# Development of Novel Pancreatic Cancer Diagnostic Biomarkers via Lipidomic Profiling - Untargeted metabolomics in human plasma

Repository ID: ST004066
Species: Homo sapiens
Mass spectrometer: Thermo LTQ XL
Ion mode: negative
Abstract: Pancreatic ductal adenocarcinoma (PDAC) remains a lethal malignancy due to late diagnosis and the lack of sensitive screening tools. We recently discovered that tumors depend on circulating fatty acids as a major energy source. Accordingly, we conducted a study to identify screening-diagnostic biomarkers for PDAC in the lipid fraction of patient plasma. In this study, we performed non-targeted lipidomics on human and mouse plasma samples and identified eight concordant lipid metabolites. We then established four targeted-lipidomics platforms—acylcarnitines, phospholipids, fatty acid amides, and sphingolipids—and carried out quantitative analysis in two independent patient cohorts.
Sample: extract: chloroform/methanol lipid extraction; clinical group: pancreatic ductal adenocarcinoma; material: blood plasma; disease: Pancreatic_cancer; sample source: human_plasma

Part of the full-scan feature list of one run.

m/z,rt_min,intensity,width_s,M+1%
271.227,7.58,3.7e4,18,-
243.159,7.58,2.9e4,11,-
157.011,7.58,2.4e4,5,-
327.289,7.59,2.8e4,21,-
180.973,7.59,2.8e4,9,-
201.113,7.61,1.8e4,5,-
243.191,7.62,3.6e4,16,-
187.097,7.62,2.6e4,12,-
187.133,7.65,5.1e4,13,-
201.149,7.65,4.2e4,16,-
215.160,7.65,3.2e4,4,-
138.019,7.65,2.8e4,11,-
187.130,7.66,4.6e4,11,-
775.593,7.73,6.0e4,7,45
778.556,7.78,1.6e4,4,-
804.573,7.87,1.2e5,12,45
854.588,8.04,3.2e4,10,50
293.174,8.08,1.3e4,9,-
187.133,8.09,4.2e4,10,-
327.289,8.12,1.4e4,9,-
91.004,8.15,1.5e4,8,-
250.144,8.16,1.2e5,50,14
239.066,8.16,1.7e4,43,-
830.589,8.21,8.1e4,14,51
243.191,8.41,4.4e4,22,-
215.160,8.44,4.6e4,7,-
180.973,8.44,2.9e4,10,-
293.175,8.44,2.5e4,52,-
341.305,8.44,2.1e4,17,-
102.957,8.44,1.9e4,5,-
243.160,8.50,2.0e4,6,-
856.603,8.61,3.1e4,11,54
138.019,8.63,3.1e4,133,-
145.087,8.68,4.9e4,128,-
131.071,8.70,2.8e4,81,-
159.102,8.72,4.6e4,107,-
117.056,8.72,1.7e4,6,-
187.133,8.73,7.5e4,50,-
215.164,8.74,4.6e4,22,-
173.118,8.75,1.2e5,53,-
180.973,8.78,2.9e4,30,-
102.957,8.82,2.3e4,10,-
243.196,8.89,4.7e4,28,-
341.305,8.89,1.8e4,15,-
803.625,8.97,3.4e4,9,53
341.305,8.97,1.6e4,9,-
243.192,9.02,3.8e4,7,-
251.147,9.12,1.6e4,10,-
829.641,9.12,1.5e4,6,-
832.603,9.17,3.2e4,13,51
239.066,9.17,1.6e4,9,-
168.989,9.18,2.1e4,114,-
855.656,9.25,3.5e4,13,50
187.133,9.42,7.7e4,55,-
201.149,9.42,7.0e4,70,-
229.180,9.42,6.4e4,70,-
215.160,9.42,4.8e4,8,-
243.196,9.46,4.8e4,13,-
271.227,9.46,4.2e4,69,-
341.305,9.46,2.1e4,17,-
327.289,9.49,2.7e4,72,-
215.164,9.51,5.0e4,20,-
215.164,9.60,4.6e4,11,-
257.211,9.71,5.1e4,70,-
341.305,9.71,2.3e4,15,-
293.175,9.82,2.6e4,69,-
243.159,9.82,2.5e4,10,-
201.113,9.82,2.5e4,4,-
243.191,9.83,5.4e4,54,-
187.097,9.83,3.7e4,70,-
313.274,9.83,3.2e4,67,-
139.007,9.88,3.2e4,54,-
215.160,9.95,4.6e4,12,-
248.960,10.13,5.3e4,54,-
180.973,10.14,6.7e4,60,-
112.985,10.19,3.2e5,65,-
102.957,10.27,5.3e4,58,-
215.164,10.27,4.5e4,15,-
129.976,10.27,4.3e4,48,-
174.956,10.27,3.2e4,56,-
187.133,10.35,6.1e4,17,-
159.102,10.35,3.4e4,16,-
158.978,10.42,2.0e4,14,-
857.671,10.52,5.8e4,14,52
831.656,10.52,2.5e4,13,47
239.066,10.52,1.3e4,9,-
131.071,10.68,1.6e4,9,-
187.133,10.70,6.6e4,92,-
243.191,10.70,4.4e4,15,-
159.084,10.70,3.3e4,9,-
341.305,10.70,2.3e4,7,-
168.989,10.70,2.2e4,23,-
215.160,10.76,3.8e4,11,-
215.129,10.76,1.9e4,8,-
293.175,10.77,2.4e4,16,-
187.097,10.85,3.3e4,17,-
159.102,10.85,2.9e4,9,-
187.107,10.93,2.3e4,11,-
159.042,10.94,2.3e4,5,-
168.989,10.94,2.0e4,9,-
682.588,10.95,5.9e4,14,59
656.573,10.95,3.6e4,11,-
692.617,10.97,5.1e4,11,45
666.601,10.97,3.0e4,8,-
104.954,11.09,2.2e4,6,-
159.102,11.13,2.4e4,10,-
243.191,11.27,4.4e4,50,-
238.931,11.27,2.5e4,31,-
158.978,11.28,3.2e4,35,-
293.175,11.28,2.7e4,56,-
104.954,11.28,2.2e4,19,-
243.160,11.43,1.9e4,6,-
215.159,11.60,4.0e4,8,-
187.097,11.60,3.4e4,34,-
159.102,11.60,3.1e4,22,-
157.011,11.78,1.9e4,9,-
158.998,11.82,3.4e4,18,-
238.931,12.21,3.1e4,50,-
159.102,12.22,3.1e4,33,-
119.947,12.23,2.1e4,27,-
104.954,12.29,2.7e4,52,-
146.966,12.29,2.3e4,18,-
187.133,12.67,6.3e4,53,-
229.180,12.67,6.0e4,294,-
327.289,12.67,2.7e4,34,-
215.165,12.69,4.5e4,303,-
159.077,12.69,3.4e4,17,-
293.175,12.69,2.8e4,36,-
187.097,12.74,3.5e4,23,-
313.274,12.74,2.8e4,125,-
243.191,12.86,5.0e4,25,-
257.211,12.86,4.8e4,385,-
285.243,12.86,4.3e4,253,-
299.258,12.86,3.6e4,265,-
159.102,12.88,3.3e4,17,-
187.107,12.97,2.9e4,9,-
158.996,12.99,3.6e4,7,-
684.604,13.17,1.1e5,14,45
694.633,13.17,5.4e4,14,-
711.622,13.17,3.1e4,9,-
316.947,13.29,2.5e4,8,-
187.134,13.40,5.2e4,21,-
159.013,13.50,4.1e4,8,-
226.965,13.54,2.1e4,4,-
187.133,13.64,5.0e4,39,-
212.979,13.64,2.6e4,126,-
313.274,13.64,2.5e4,65,-
159.014,13.68,3.9e4,8,-
170.944,13.68,2.4e4,53,-
159.014,13.86,3.5e4,7,-
226.965,14.04,2.2e4,6,-
159.013,14.31,3.6e4,20,-
313.274,14.80,2.3e4,14,-
212.979,14.99,2.6e4,79,-
316.947,15.09,2.4e4,9,-
159.011,15.27,4.0e4,7,-
159.007,15.45,4.2e4,9,-
242.943,15.60,2.3e4,14,-
159.009,15.68,4.5e4,36,-
226.965,15.69,2.9e4,50,-
248.960,15.79,7.9e4,243,-
159.013,15.99,3.7e4,10,-
243.196,16.34,4.7e4,249,-
159.014,16.34,4.1e4,12,-
313.274,16.34,2.5e4,36,-
159.011,16.48,3.9e4,24,-
212.979,16.57,2.9e4,9,-
187.134,16.76,5.6e4,157,-
313.274,16.77,2.8e4,19,-
187.122,16.91,3.2e4,9,-
139.007,16.98,5.2e4,42,-
146.966,17.15,1.6e5,23,-
119.947,17.15,7.6e4,41,-
61.988,17.15,2.6e4,21,-
121.944,17.16,2.7e4,19,-
94.925,17.28,3.1e4,25,-
92.928,17.29,3.3e4,21,-
187.133,17.29,3.0e4,13,-
228.902,17.37,3.8e4,18,-
240.928,17.42,3.8e4,8,-
248.960,17.46,2.8e5,10,-
238.931,17.46,1.4e5,15,-
316.947,17.46,1.3e5,8,-
129.975,17.46,1.1e5,20,-
170.944,17.46,9.5e4,16,-
306.918,17.46,8.7e4,11,-
104.954,17.46,8.2e4,16,-
362.939,17.46,7.1e4,5,-
294.952,17.51,1.1e5,10,-
310.930,17.51,1.1e5,13,-
226.965,17.52,2.6e5,11,-
158.978,17.56,4.8e5,9,12
288.935,17.56,1.8e5,6,-
216.936,17.56,1.2e5,12,-
272.958,17.56,1.0e5,4,-
304.913,17.56,1.0e5,5,-
278.907,17.56,9.2e4,5,-
262.929,17.56,7.4e4,2,-
148.949,17.57,1.9e5,7,-
166.924,17.57,8.9e4,36,-
150.947,17.57,8.2e4,4,-
191.946,17.58,7.8e4,16,-
154.898,17.65,6.7e4,6,-
91.004,17.70,2.3e5,9,-
91.004,17.82,2.5e5,3,-
146.966,17.90,1.7e5,46,-
119.947,17.90,1.5e5,44,-
94.925,17.90,9.1e4,56,-
154.898,17.91,6.0e4,19,-
91.004,18.06,7.1e5,5,-
92.928,18.06,9.3e4,59,-
91.004,18.35,1.2e6,5,-
91.004,18.42,9.6e5,3,-
91.004,18.49,1.1e6,3,-
91.004,18.64,4.3e5,6,-
166.924,18.64,5.6e4,15,-
168.989,18.64,5.2e4,12,-
92.928,18.70,4.7e4,7,-
91.004,18.85,1.5e6,2,-
166.924,18.96,5.3e4,11,-
91.004,19.10,8.8e5,6,-
166.924,19.19,4.9e4,4,-
168.989,19.19,4.7e4,18,-
187.133,19.20,5.5e4,12,-
91.004,19.38,6.0e5,3,-
168.989,19.40,5.2e4,4,-
89.024,19.57,5.6e4,7,-
168.989,19.59,4.9e4,6,-
91.004,19.79,7.3e5,4,-
119.947,19.89,4.2e4,4,-
